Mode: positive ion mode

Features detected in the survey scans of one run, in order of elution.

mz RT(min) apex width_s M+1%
486.519 15.30 2.2e1 5 -
113.966 15.30 2.1e1 4 -
648.646 15.31 8.9e1 13 -
157.003 15.31 2.0e1 5 -
545.527 15.31 1.7e1 6 -
615.273 15.31 9.4e1 4 43
574.535 15.31 8.1e1 3 -
544.497 15.31 3.6e1 4 -
631.583 15.31 2.7e1 5 -
165.999 15.32 5.8e1 4 -
661.649 15.32 4.1e1 11 -
483.489 15.32 2.4e1 5 -
256.911 15.32 2.3e1 4 -
561.138 15.33 8.0e1 4 -
569.581 15.33 5.3e1 5 -
699.692 15.33 1.5e1 3 -
732.746 15.33 1.4e1 3 -
650.664 15.34 7.2e1 3 -
553.559 15.34 5.9e1 4 -
478.446 15.34 3.1e1 8 -
710.701 15.34 2.7e1 5 -
117.962 15.34 2.4e1 3 -
510.508 15.35 1.1e2 6 -
506.476 15.35 6.3e1 5 -
427.313 15.35 5.7e1 10 -
609.628 15.35 4.5e1 4 -
101.009 15.35 3.6e1 4 -
170.106 15.35 1.5e1 4 -
618.596 15.36 8.6e1 4 -
496.498 15.36 8.4e1 9 -
539.546 15.36 5.8e1 4 -
660.646 15.36 5.6e1 4 -
541.564 15.36 4.8e1 5 -
509.504 15.36 4.6e1 5 -
677.679 15.36 4.1e1 3 -
712.690 15.36 2.9e1 7 -
701.685 15.36 1.9e1 4 -
548.528 15.37 1.1e2 13 -
638.640 15.37 6.7e1 6 -
145.955 15.37 5.5e1 5 -
575.554 15.37 3.7e1 6 -
685.663 15.37 2.4e1 3 -
512.518 15.37 9.1e1 6 -
144.987 15.37 7.3e1 8 -
383.281 15.37 4.6e1 4 -
704.712 15.37 3.7e1 8 -
635.636 15.37 3.4e1 4 -
226.956 15.37 2.3e1 5 -
606.607 15.38 1.1e2 7 -
672.660 15.38 5.2e1 4 -
558.501 15.38 5.1e1 5 -
466.443 15.38 3.2e1 4 -
486.499 15.38 2.3e1 5 -
112.520 15.39 9.6e1 25 -
535.525 15.39 4.6e1 7 -
167.987 15.39 2.0e1 7 -
105.957 15.39 1.5e1 4 -
141.989 15.40 1.1e2 6 -
112.522 15.40 9.3e1 5 -
146.986 15.40 3.5e1 6 -
335.316 15.40 2.9e1 4 -
103.964 15.40 2.2e1 6 -
548.520 15.41 1.1e2 9 -
526.544 15.41 9.4e1 2 -
600.567 15.41 6.8e1 4 -
678.699 15.41 5.0e1 3 -
752.669 15.41 1.2e1 5 -
534.511 15.42 1.2e2 7 -
660.649 15.42 6.1e1 5 -
523.521 15.42 5.5e1 5 -
243.894 15.42 4.7e1 6 -
631.596 15.42 4.1e1 3 -
101.506 15.42 3.7e1 7 -
369.296 15.42 3.1e1 5 -
516.434 15.42 2.3e1 4 -
334.315 15.42 1.1e2 4 -
634.629 15.42 8.9e1 3 -
616.585 15.42 8.3e1 6 -
628.589 15.42 6.1e1 4 -
560.523 15.43 9.3e1 10 -
658.625 15.43 6.0e1 4 -
651.665 15.43 4.4e1 5 -
665.677 15.43 3.8e1 5 -
136.023 15.43 2.1e1 5 -
726.659 15.43 2.1e1 5 -
440.420 15.43 1.8e1 4 -
691.705 15.43 1.6e1 4 -
593.589 15.44 6.5e1 5 -
468.464 15.44 4.4e1 8 -
689.689 15.44 3.2e1 9 -
100.960 15.44 2.7e1 7 -
567.580 15.45 7.4e1 4 -
610.624 15.45 7.1e1 4 -
549.516 15.45 6.2e1 4 -
470.477 15.45 3.7e1 2 -
138.979 15.45 3.7e1 3 -
724.665 15.45 2.3e1 6 -
537.530 15.46 6.3e1 5 -
690.691 15.46 4.9e1 10 -
710.663 15.46 2.4e1 5 -
302.895 15.46 1.6e1 4 -
286.919 15.46 1.4e1 6 -
551.553 15.47 7.0e1 6 -
145.958 15.47 5.0e1 3 -
684.630 15.47 2.7e1 6 -
117.962 15.47 1.7e1 5 -
568.591 15.48 1.0e2 8 -
605.583 15.48 6.5e1 4 -
691.672 15.48 3.0e1 5 -
486.511 15.48 2.0e1 6 -
101.010 15.48 3.6e1 4 -
100.954 15.48 1.6e1 5 -
596.607 15.49 8.8e1 9 -
600.564 15.49 6.3e1 5 -
623.623 15.49 5.2e1 4 -
484.485 15.49 5.0e1 4 -
603.427 15.49 1.3e1 4 -
526.540 15.50 9.9e1 8 44
186.992 15.50 7.1e1 4 -
537.520 15.50 6.4e1 5 -
114.013 15.50 2.8e1 4 -
669.617 15.50 2.2e1 4 -
616.597 15.51 9.8e1 5 -
632.613 15.51 8.5e1 15 -
498.505 15.51 6.8e1 11 -
674.661 15.51 6.7e1 15 -
601.565 15.51 4.6e1 6 -
528.554 15.51 4.1e1 4 -
637.647 15.52 5.1e1 3 -
589.560 15.52 4.9e1 5 -
499.516 15.52 2.7e1 5 -
490.444 15.52 2.6e1 5 -
438.417 15.52 2.3e1 3 -
671.597 15.52 1.7e1 5 -
618.596 15.53 1.0e2 5 -
579.570 15.53 8.6e1 3 -
223.995 15.53 8.1e1 5 -
628.591 15.53 7.2e1 3 -
506.475 15.53 6.7e1 3 -
591.575 15.53 6.4e1 3 -
511.501 15.53 5.2e1 8 -
604.580 15.53 1.1e2 4 -
593.580 15.53 7.0e1 4 -
609.623 15.53 6.4e1 5 -
507.490 15.53 3.3e1 3 -
650.655 15.54 8.9e1 5 -
553.567 15.54 7.1e1 6 -
666.688 15.54 6.8e1 7 -
595.591 15.54 5.6e1 5 -
692.695 15.54 4.6e1 4 -
665.674 15.54 3.9e1 5 -
588.554 15.55 1.0e2 14 -
101.012 15.55 3.1e1 3 -
648.642 15.56 1.1e2 5 -
560.522 15.56 9.4e1 7 -
676.669 15.56 6.5e1 7 -
586.546 15.56 6.5e1 8 60
583.612 15.56 5.1e1 4 -
470.468 15.56 3.7e1 4 -
454.434 15.56 2.1e1 6 -
496.494 15.57 7.8e1 10 -
563.531 15.57 7.3e1 7 -
607.598 15.57 6.3e1 5 -
558.500 15.57 4.6e1 5 -
518.478 15.57 4.6e1 5 -
470.481 15.57 4.0e1 7 -
114.018 15.57 2.7e1 5 -
620.608 15.58 1.1e2 6 -
630.612 15.58 8.1e1 18 -
520.491 15.58 7.4e1 11 -
635.639 15.58 6.1e1 4 -
101.509 15.58 3.5e1 10 -
615.566 15.58 4.9e1 5 -
494.486 15.59 7.2e1 7 43
520.500 15.59 6.8e1 4 -
672.635 15.59 5.6e1 7 -
472.495 15.59 2.2e1 4 -
186.990 15.60 5.6e1 7 -
528.544 15.60 5.1e1 3 -
504.477 15.60 3.4e1 3 -
407.335 15.61 1.1e2 4 -
582.598 15.61 1.0e2 10 -
624.638 15.61 9.7e1 5 -
574.545 15.61 9.6e1 3 -
660.645 15.61 8.6e1 6 -
649.643 15.61 5.8e1 6 -
243.898 15.61 3.9e1 3 -
738.657 15.61 1.8e1 4 -
183.964 15.61 1.2e1 4 -
140.999 15.62 9.4e1 20 -
113.015 15.62 6.8e1 6 -
510.517 15.63 1.1e2 4 -
508.489 15.63 8.2e1 6 -
537.527 15.63 6.2e1 6 -
577.544 15.63 5.7e1 6 -
541.565 15.63 5.3e1 5 -
702.689 15.63 5.0e1 5 -
728.701 15.63 3.3e1 6 -
699.682 15.63 2.4e1 5 -
313.917 15.63 1.8e1 7 -
